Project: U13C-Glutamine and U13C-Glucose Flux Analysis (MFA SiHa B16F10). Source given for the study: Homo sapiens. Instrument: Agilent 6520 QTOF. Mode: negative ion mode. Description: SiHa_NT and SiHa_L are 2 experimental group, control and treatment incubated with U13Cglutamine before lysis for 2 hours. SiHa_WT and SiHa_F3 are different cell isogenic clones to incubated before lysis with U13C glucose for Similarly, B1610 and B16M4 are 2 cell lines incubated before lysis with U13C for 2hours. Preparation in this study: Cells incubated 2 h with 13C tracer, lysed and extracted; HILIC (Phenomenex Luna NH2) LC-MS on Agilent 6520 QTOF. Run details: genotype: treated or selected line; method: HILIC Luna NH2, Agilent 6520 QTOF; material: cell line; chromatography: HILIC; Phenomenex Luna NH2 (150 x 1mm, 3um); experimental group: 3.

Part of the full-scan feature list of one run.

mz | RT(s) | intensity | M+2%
187.091 | 152 | 1.7e3 | -
611.376 | 152 | 1.4e3 | -
213.077 | 152 | 1.3e3 | -
364.975 | 152 | 1.3e3 | -
179.056 | 152 | 1.3e3 | -
367.244 | 152 | 1.2e3 | -
331.267 | 153 | 4.0e3 | -
997.012 | 153 | 3.6e3 | -
465.167 | 153 | 3.4e3 | -
345.122 | 153 | 1.8e3 | -
939.999 | 153 | 1.6e3 | -
359.118 | 153 | 1.6e3 | -
727.992 | 153 | 1.5e3 | -
120.987 | 153 | 1.3e3 | -
235.180 | 154 | 3.4e3 | -
121.042 | 154 | 3.0e3 | -
532.306 | 154 | 1.3e3 | -
253.086 | 154 | 1.2e3 | -
531.309 | 154 | 1.1e3 | -
626.351 | 155 | 2.1e3 | -
290.060 | 155 | 1.5e3 | -
286.099 | 155 | 1.3e3 | -
407.214 | 156 | 1.4e3 | -
596.384 | 157 | 3.5e3 | -
578.346 | 157 | 3.4e3 | -
530.303 | 157 | 3.1e3 | -
598.383 | 157 | 2.9e3 | -
594.379 | 157 | 2.3e3 | -
538.347 | 157 | 2.2e3 | -
1041.040 | 157 | 2.1e3 | -
611.399 | 157 | 1.7e3 | -
616.332 | 157 | 1.7e3 | -
609.393 | 157 | 1.6e3 | -
564.356 | 157 | 1.6e3 | -
958.971 | 157 | 1.4e3 | -
431.214 | 157 | 1.3e3 | -
464.290 | 157 | 1.2e3 | -
593.359 | 157 | 1.2e3 | -
171.138 | 157 | 1.2e3 | -
599.376 | 157 | 1.2e3 | -
602.344 | 158 | 3.4e3 | -
628.362 | 158 | 2.9e3 | -
264.159 | 158 | 1.4e3 | -
152.997 | 158 | 1.1e3 | -
567.354 | 159 | 4.4e3 | -
590.315 | 159 | 3.2e3 | -
559.339 | 159 | 2.9e3 | -
604.353 | 159 | 2.6e3 | -
618.344 | 159 | 2.5e3 | 22
994.937 | 159 | 1.4e3 | -
361.120 | 159 | 1.3e3 | -
296.082 | 160 | 4.6e3 | -
595.373 | 160 | 4.1e3 | -
608.391 | 160 | 3.7e3 | -
332.059 | 160 | 1.7e3 | -
528.303 | 160 | 1.6e3 | -
436.255 | 160 | 1.5e3 | -
522.354 | 160 | 1.3e3 | -
592.354 | 160 | 1.3e3 | -
944.938 | 160 | 1.2e3 | -
418.317 | 160 | 1.2e3 | -
494.327 | 161 | 2.1e3 | -
806.214 | 161 | 2.0e3 | -
463.286 | 161 | 1.8e3 | -
484.130 | 162 | 3.9e3 | 22
489.154 | 162 | 2.4e3 | -
668.291 | 162 | 1.5e3 | -
560.343 | 162 | 1.4e3 | -
336.898 | 162 | 1.2e3 | -
227.086 | 163 | 1.8e3 | -
465.163 | 164 | 1.6e3 | -
291.067 | 164 | 1.5e3 | -
243.062 | 164 | 1.4e3 | -
353.145 | 164 | 1.2e3 | -
463.291 | 165 | 1.4e3 | -
477.101 | 166 | 2.0e3 | -
390.167 | 167 | 1.3e3 | -
325.029 | 168 | 1.5e3 | -
664.450 | 168 | 1.3e3 | -
258.921 | 168 | 1.3e3 | -
285.044 | 169 | 2.4e3 | -
292.891 | 169 | 1.9e3 | -
371.136 | 170 | 1.6e3 | -
255.087 | 170 | 1.5e3 | -
366.028 | 171 | 1.8e3 | -
465.160 | 172 | 1.5e3 | -
222.049 | 172 | 1.3e3 | -
227.079 | 172 | 1.2e3 | -
473.282 | 174 | 3.2e3 | -
483.121 | 174 | 2.2e3 | -
284.047 | 174 | 1.4e3 | -
347.127 | 174 | 1.3e3 | -
361.006 | 175 | 2.4e3 | -
287.000 | 175 | 2.2e3 | -
282.034 | 175 | 2.0e3 | -
347.076 | 175 | 1.6e3 | -
734.527 | 176 | 2.7e3 | -
279.039 | 176 | 2.6e3 | -
112.052 | 176 | 1.8e3 | -
177.039 | 176 | 1.6e3 | -
792.497 | 176 | 1.3e3 | -
290.056 | 176 | 1.2e3 | -
419.150 | 176 | 1.2e3 | -
217.033 | 177 | 3.3e3 | -
567.197 | 177 | 3.3e3 | -
395.247 | 177 | 1.8e3 | -
526.301 | 177 | 1.7e3 | -
737.496 | 177 | 1.3e3 | -
413.126 | 178 | 1.5e3 | -
760.552 | 179 | 3.9e3 | -
220.051 | 179 | 3.2e3 | -
735.522 | 179 | 2.2e3 | -
433.140 | 179 | 1.7e3 | -
748.548 | 179 | 1.4e3 | -
670.524 | 179 | 1.2e3 | -
288.053 | 180 | 3.1e3 | -
348.134 | 180 | 2.0e3 | -
222.051 | 180 | 1.8e3 | -
335.224 | 180 | 1.7e3 | -
351.220 | 180 | 1.4e3 | -
436.133 | 180 | 1.4e3 | -
199.091 | 180 | 1.4e3 | -
349.072 | 180 | 1.2e3 | -
321.208 | 181 | 2.3e3 | -
345.128 | 181 | 2.1e3 | -
437.131 | 181 | 2.1e3 | -
792.491 | 181 | 2.0e3 | -
248.077 | 181 | 1.4e3 | -
263.098 | 181 | 1.4e3 | -
843.517 | 181 | 1.1e3 | -
366.109 | 182 | 4.3e3 | -
321.211 | 182 | 2.2e3 | -
323.189 | 182 | 1.7e3 | -
527.310 | 182 | 1.3e3 | -
275.106 | 182 | 1.2e3 | -
442.150 | 182 | 1.2e3 | -
307.194 | 183 | 3.5e3 | -
381.228 | 183 | 3.4e3 | -
337.205 | 183 | 3.2e3 | -
468.307 | 183 | 1.6e3 | -
429.082 | 183 | 1.3e3 | -
666.469 | 183 | 1.2e3 | -
791.487 | 184 | 3.8e3 | -
283.089 | 184 | 2.4e3 | -
348.130 | 184 | 2.0e3 | -
250.143 | 184 | 1.7e3 | -
425.257 | 184 | 1.6e3 | -
325.025 | 184 | 1.3e3 | -
485.285 | 184 | 1.2e3 | -
279.163 | 185 | 4.0e3 | -
502.291 | 185 | 3.4e3 | -
524.278 | 185 | 2.9e3 | -
817.502 | 185 | 2.1e3 | -
561.181 | 185 | 1.5e3 | -
284.045 | 185 | 1.4e3 | -
691.461 | 185 | 1.2e3 | -
403.136 | 185 | 1.2e3 | -
146.027 | 186 | 2.2e3 | -
399.116 | 186 | 2.1e3 | -
441.258 | 186 | 1.8e3 | -
493.329 | 186 | 1.6e3 | -
834.581 | 186 | 1.6e3 | -
250.145 | 186 | 1.5e3 | -
498.265 | 186 | 1.3e3 | -
243.062 | 187 | 3.1e3 | -
526.294 | 187 | 2.6e3 | -
660.843 | 187 | 2.4e3 | 72
397.225 | 187 | 2.3e3 | -
367.208 | 187 | 1.8e3 | -
500.277 | 188 | 4.1e3 | -
353.194 | 188 | 4.1e3 | -
371.141 | 188 | 2.4e3 | -
404.142 | 188 | 1.7e3 | -
504.307 | 188 | 1.6e3 | -
560.199 | 188 | 1.2e3 | -
368.113 | 189 | 3.1e3 | -
734.510 | 189 | 2.5e3 | -
349.206 | 189 | 2.3e3 | -
566.200 | 189 | 2.2e3 | -
208.069 | 189 | 1.9e3 | -
732.504 | 189 | 1.7e3 | -
389.305 | 189 | 1.7e3 | -
446.326 | 189 | 1.5e3 | -
825.538 | 189 | 1.3e3 | -
757.513 | 190 | 2.7e3 | -
492.339 | 190 | 1.9e3 | -
483.313 | 190 | 1.9e3 | -
845.531 | 190 | 1.7e3 | -
503.294 | 190 | 1.3e3 | -
474.359 | 191 | 2.6e3 | -
439.289 | 191 | 2.1e3 | -
392.288 | 191 | 1.5e3 | -
836.548 | 191 | 1.5e3 | -
495.330 | 191 | 1.2e3 | -
784.526 | 191 | 1.2e3 | -
770.507 | 192 | 3.7e3 | -
476.280 | 192 | 2.6e3 | -
455.286 | 192 | 2.1e3 | -
131.043 | 192 | 1.8e3 | -
183.014 | 192 | 1.3e3 | -
